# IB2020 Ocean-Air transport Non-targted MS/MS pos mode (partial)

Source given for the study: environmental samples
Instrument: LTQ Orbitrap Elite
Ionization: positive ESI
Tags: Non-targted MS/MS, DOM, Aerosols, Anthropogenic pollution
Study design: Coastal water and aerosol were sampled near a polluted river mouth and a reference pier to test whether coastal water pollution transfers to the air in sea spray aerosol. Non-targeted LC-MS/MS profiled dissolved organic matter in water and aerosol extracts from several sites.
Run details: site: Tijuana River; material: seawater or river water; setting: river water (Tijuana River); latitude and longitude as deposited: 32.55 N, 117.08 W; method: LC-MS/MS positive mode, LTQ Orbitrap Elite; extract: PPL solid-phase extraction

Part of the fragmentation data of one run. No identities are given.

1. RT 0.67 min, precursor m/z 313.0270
Mz = [313.025, 295.168, 295.131, 277.095, 274.096, 251.079, 249.064, 233.069, 231.053, 225.064, 211.966, 207.053, 204.969, 189.042, 181.038, 169.133, 163.027]
RelativeIntensity = [9999, 61, 100, 62, 135, 5053, 93, 5683, 350, 76, 65, 800, 57, 86, 173, 62, 252]

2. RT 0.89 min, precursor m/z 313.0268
Mz = [313.026, 295.168, 295.132, 295.097, 274.095, 268.263, 267.135, 253.118, 253.084, 251.080, 233.069, 231.053, 225.064, 211.966, 207.053, 200.110, 189.042, 181.038, 167.092, 163.027, 123.078, 84.080]
RelativeIntensity = [9999, 81, 289, 155, 133, 99, 122, 96, 84, 5214, 5566, 345, 84, 87, 778, 79, 87, 180, 96, 272, 84, 143]

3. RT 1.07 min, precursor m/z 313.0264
Mz = [313.026, 274.096, 251.079, 249.064, 234.073, 233.069, 231.053, 225.064, 207.053, 189.043, 181.038, 169.133, 163.027]
RelativeIntensity = [9999, 105, 4567, 83, 79, 6118, 360, 72, 781, 110, 170, 71, 268]

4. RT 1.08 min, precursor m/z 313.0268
Mz = [313.026, 274.096, 252.083, 251.080, 249.064, 234.072, 233.069, 231.054, 207.054, 189.043, 182.129, 181.038, 163.027]
RelativeIntensity = [9999, 107, 240, 4108, 67, 343, 6542, 364, 787, 92, 68, 148, 313]

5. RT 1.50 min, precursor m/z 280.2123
Mz = [280.212, 262.201, 262.105, 252.085, 234.072, 204.159, 186.149, 160.133, 146.117, 128.107]
RelativeIntensity = [9999, 1328, 73, 64, 63, 3166, 138, 79, 150, 169]

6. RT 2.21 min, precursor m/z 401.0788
Mz = [401.077, 322.124, 321.121, 277.095, 251.079, 233.069]
RelativeIntensity = [9999, 1120, 9369, 657, 130, 237]

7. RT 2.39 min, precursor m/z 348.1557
Mz = [330.176, 330.139, 330.102, 306.144, 302.149, 287.326, 286.082, 284.139, 272.248, 235.111, 170.946, 136.062, 128.129, 96.080, 84.080, 63.026, 61.078]
RelativeIntensity = [171, 628, 194, 166, 9999, 135, 293, 1331, 130, 143, 158, 150, 132, 503, 4034, 143, 127]

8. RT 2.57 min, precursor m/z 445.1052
Mz = [445.104, 366.151, 365.147, 321.121, 277.095, 233.069]
RelativeIntensity = [9999, 957, 6259, 369, 205, 87]

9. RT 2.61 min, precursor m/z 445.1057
Mz = [445.104, 366.150, 365.147, 321.121, 277.095, 233.069]
RelativeIntensity = [9999, 762, 6391, 319, 194, 80]

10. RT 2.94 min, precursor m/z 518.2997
Mz = [488.664, 459.125, 349.170, 295.680, 273.252, 266.056, 197.062, 196.017, 192.105, 175.078, 169.178, 115.075, 106.902, 100.858, 57.991]
RelativeIntensity = [393, 680, 374, 386, 401, 386, 394, 406, 5107, 9999, 348, 425, 366, 342, 393]

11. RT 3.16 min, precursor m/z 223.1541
Mz = [205.141, 205.118, 205.098, 205.044, 191.103, 191.080, 177.102, 177.088, 177.074, 165.112, 163.111, 163.086, 163.075, 149.096, 147.101, 135.080, 133.086, 117.054, 103.075, 89.059, 87.043, 59.049]
RelativeIntensity = [482, 389, 1445, 393, 380, 699, 825, 518, 298, 387, 521, 296, 755, 505, 4909, 314, 514, 1950, 9999, 917, 321, 5327]

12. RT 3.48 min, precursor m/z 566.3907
Mz = [153.146, 152.143, 136.120, 135.116]
RelativeIntensity = [1681, 9999, 388, 2195]

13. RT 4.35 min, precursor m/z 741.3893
Mz = [741.384]
RelativeIntensity = [9999]

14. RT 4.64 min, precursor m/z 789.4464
Mz = [789.624, 789.567, 789.443]
RelativeIntensity = [316, 395, 9999]

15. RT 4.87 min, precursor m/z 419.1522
Mz = [419.188, 419.147]
RelativeIntensity = [2470, 9999]

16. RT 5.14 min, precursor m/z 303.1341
Mz = [257.127]
RelativeIntensity = [9999]

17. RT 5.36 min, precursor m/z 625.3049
Mz = [625.373, 625.298]
RelativeIntensity = [1302, 9999]

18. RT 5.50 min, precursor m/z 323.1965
Mz = [323.198, 305.189, 305.154, 305.121, 305.090, 295.095, 291.170, 287.999, 280.072, 235.132, 211.152, 206.117, 204.077, 198.113, 174.091, 166.086, 144.102, 126.090, 117.054, 115.075, 105.033, 96.044]
RelativeIntensity = [9999, 465, 245, 361, 320, 658, 1141, 533, 203, 365, 206, 662, 217, 207, 375, 298, 235, 696, 350, 206, 286, 460]

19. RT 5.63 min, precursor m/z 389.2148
Mz = [389.253, 389.211, 389.176]
RelativeIntensity = [9999, 8598, 1546]

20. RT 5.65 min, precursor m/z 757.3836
Mz = [757.376]
RelativeIntensity = [9999]

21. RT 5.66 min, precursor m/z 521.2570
Mz = [521.251, 521.178, 520.170]
RelativeIntensity = [9999, 4091, 369]

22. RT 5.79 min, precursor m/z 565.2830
Mz = [565.279, 493.292]
RelativeIntensity = [9999, 125]

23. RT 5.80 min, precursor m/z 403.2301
Mz = [403.231, 345.186, 331.208]
RelativeIntensity = [9999, 164, 2280]

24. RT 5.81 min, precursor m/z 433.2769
Mz = [433.280, 124.039]
RelativeIntensity = [9999, 55]

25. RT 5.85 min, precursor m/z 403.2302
Mz = [403.233, 345.187, 331.208, 331.175]
RelativeIntensity = [9999, 528, 2396, 69]

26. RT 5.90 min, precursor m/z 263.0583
Mz = [263.059, 245.047, 210.078]
RelativeIntensity = [9999, 3188, 88]

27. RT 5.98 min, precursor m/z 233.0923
Mz = [233.092, 222.046, 215.142, 215.106, 214.041, 205.120, 205.060, 201.126, 201.091, 191.106, 190.040, 187.148, 187.111, 177.090, 175.111, 173.132, 173.095, 159.116, 159.080, 145.101]
RelativeIntensity = [9999, 83, 144, 130, 76, 73, 56, 93, 70, 52, 63, 94, 106, 53, 63, 173, 149, 201, 55, 70]

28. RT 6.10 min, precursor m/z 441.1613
Mz = [433.003, 432.000, 423.285, 395.690, 381.176, 316.164, 315.171, 312.941, 297.682, 293.812, 271.896, 271.086, 211.933, 194.117, 177.928, 171.077, 147.059, 143.852, 115.075, 101.984, 83.944, 75.009]
RelativeIntensity = [1770, 4604, 1770, 912, 1087, 9999, 1654, 1028, 960, 951, 1481, 942, 906, 987, 928, 1995, 1713, 951, 1035, 812, 795, 853]

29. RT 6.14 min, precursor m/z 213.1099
Mz = [213.162, 213.128, 213.109, 213.070, 212.052]
RelativeIntensity = [253, 463, 1631, 9999, 343]

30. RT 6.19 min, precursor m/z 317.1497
Mz = [317.153, 285.124, 257.128]
RelativeIntensity = [9999, 1621, 5686]

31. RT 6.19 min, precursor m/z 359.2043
Mz = [359.203, 99.044]
RelativeIntensity = [9999, 70]

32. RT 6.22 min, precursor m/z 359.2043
Mz = [359.203, 99.044]
RelativeIntensity = [9999, 56]

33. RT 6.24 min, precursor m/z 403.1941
Mz = [403.189, 289.892, 136.061]
RelativeIntensity = [9999, 72, 57]

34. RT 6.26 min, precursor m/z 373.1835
Mz = [373.181, 341.150, 301.161, 245.099]
RelativeIntensity = [9999, 69, 1589, 189]

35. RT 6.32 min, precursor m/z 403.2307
Mz = [403.232, 403.182]
RelativeIntensity = [9999, 4062]

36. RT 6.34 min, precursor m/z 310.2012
Mz = [85.028]
RelativeIntensity = [9999]

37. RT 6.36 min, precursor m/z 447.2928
Mz = [447.296, 447.217]
RelativeIntensity = [9999, 1720]

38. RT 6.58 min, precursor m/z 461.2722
Mz = [461.278, 403.228, 389.250]
RelativeIntensity = [9999, 286, 1809]

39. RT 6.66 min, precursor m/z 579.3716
Mz = [579.370, 578.357]
RelativeIntensity = [9999, 4909]

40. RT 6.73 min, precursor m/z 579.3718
Mz = [579.369, 578.358]
RelativeIntensity = [9999, 2253]

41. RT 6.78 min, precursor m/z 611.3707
Mz = [611.371, 486.285, 485.282, 484.279, 361.201, 360.198, 359.195]
RelativeIntensity = [3195, 9999, 4482, 823, 1593, 1787, 922]

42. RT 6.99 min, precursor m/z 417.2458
Mz = [417.251, 417.207]
RelativeIntensity = [9999, 4572]

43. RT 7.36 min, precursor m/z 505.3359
Mz = [505.334, 504.323]
RelativeIntensity = [9999, 5361]

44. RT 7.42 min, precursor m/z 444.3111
Mz = [444.312, 439.768, 433.001, 432.000, 426.298, 341.195, 316.392, 298.920, 282.886, 267.869, 157.167, 103.021, 83.905, 59.956, 54.989]
RelativeIntensity = [9999, 323, 920, 1157, 326, 475, 281, 285, 358, 278, 341, 325, 282, 271, 280]

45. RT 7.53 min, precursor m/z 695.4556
Mz = [695.452]
RelativeIntensity = [9999]

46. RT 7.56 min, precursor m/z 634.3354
Mz = [611.028, 539.923, 517.227, 509.232, 493.226, 427.858, 397.391, 387.841, 360.214, 314.171, 271.046, 247.302, 198.822, 180.000, 154.808, 145.101, 133.052, 131.071, 124.944, 120.836, 98.137]
RelativeIntensity = [5127, 5223, 5483, 5639, 9999, 5007, 5513, 4939, 5293, 4859, 4546, 7247, 4656, 4716, 4513, 4879, 4804, 5303, 4967, 4536, 5077]

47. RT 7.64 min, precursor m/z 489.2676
Mz = [489.264, 480.000, 444.234, 443.980, 417.245, 357.906, 271.887, 247.775, 242.155, 213.966, 195.837, 178.131, 124.120, 91.989, 88.895, 86.875, 83.915, 62.088]
RelativeIntensity = [9999, 792, 452, 413, 4753, 447, 451, 399, 377, 385, 425, 681, 375, 368, 415, 390, 428, 341]

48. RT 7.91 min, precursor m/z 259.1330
Mz = [259.130, 247.041, 215.044]
RelativeIntensity = [9999, 198, 234]

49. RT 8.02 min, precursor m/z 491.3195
Mz = [491.317, 490.301]
RelativeIntensity = [9999, 1312]

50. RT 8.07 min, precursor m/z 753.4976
Mz = [753.495]
RelativeIntensity = [9999]

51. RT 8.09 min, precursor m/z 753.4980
Mz = [753.494]
RelativeIntensity = [9999]

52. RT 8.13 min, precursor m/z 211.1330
Mz = [211.132, 181.052]
RelativeIntensity = [9999, 238]

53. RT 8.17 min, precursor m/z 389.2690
Mz = [389.270, 372.260, 371.257, 354.250, 353.247, 336.240, 335.236, 325.252, 317.225, 311.200, 275.200, 257.189, 243.173, 229.158, 222.133, 211.148, 177.127, 123.080, 121.064, 121.039, 109.064, 97.064]
RelativeIntensity = [5849, 2783, 9999, 2220, 7314, 1084, 4643, 1155, 757, 527, 597, 702, 584, 723, 727, 589, 906, 886, 521, 669, 3601, 3845]

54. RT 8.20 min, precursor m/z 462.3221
Mz = [462.316, 358.033, 309.308, 205.766, 171.831, 127.121, 105.034, 85.911, 82.113, 80.884, 63.929]
RelativeIntensity = [9999, 307, 315, 331, 292, 417, 291, 287, 265, 308, 304]

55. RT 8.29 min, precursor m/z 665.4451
Mz = [665.446]
RelativeIntensity = [9999]

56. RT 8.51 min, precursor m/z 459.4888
Mz = [230.247]
RelativeIntensity = [9999]

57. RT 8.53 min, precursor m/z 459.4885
Mz = [230.247]
RelativeIntensity = [9999]

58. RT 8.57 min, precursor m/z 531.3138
Mz = [531.311]
RelativeIntensity = [9999]

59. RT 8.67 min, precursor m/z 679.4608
Mz = [679.602, 679.458]
RelativeIntensity = [299, 9999]

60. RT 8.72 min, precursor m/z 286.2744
Mz = [286.273, 118.086]
RelativeIntensity = [9999, 513]

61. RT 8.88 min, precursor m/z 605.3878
Mz = [605.385]
RelativeIntensity = [9999]

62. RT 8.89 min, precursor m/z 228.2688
Mz = [228.268, 226.077]
RelativeIntensity = [9999, 146]

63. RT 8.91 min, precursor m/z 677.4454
Mz = [677.442]
RelativeIntensity = [9999]
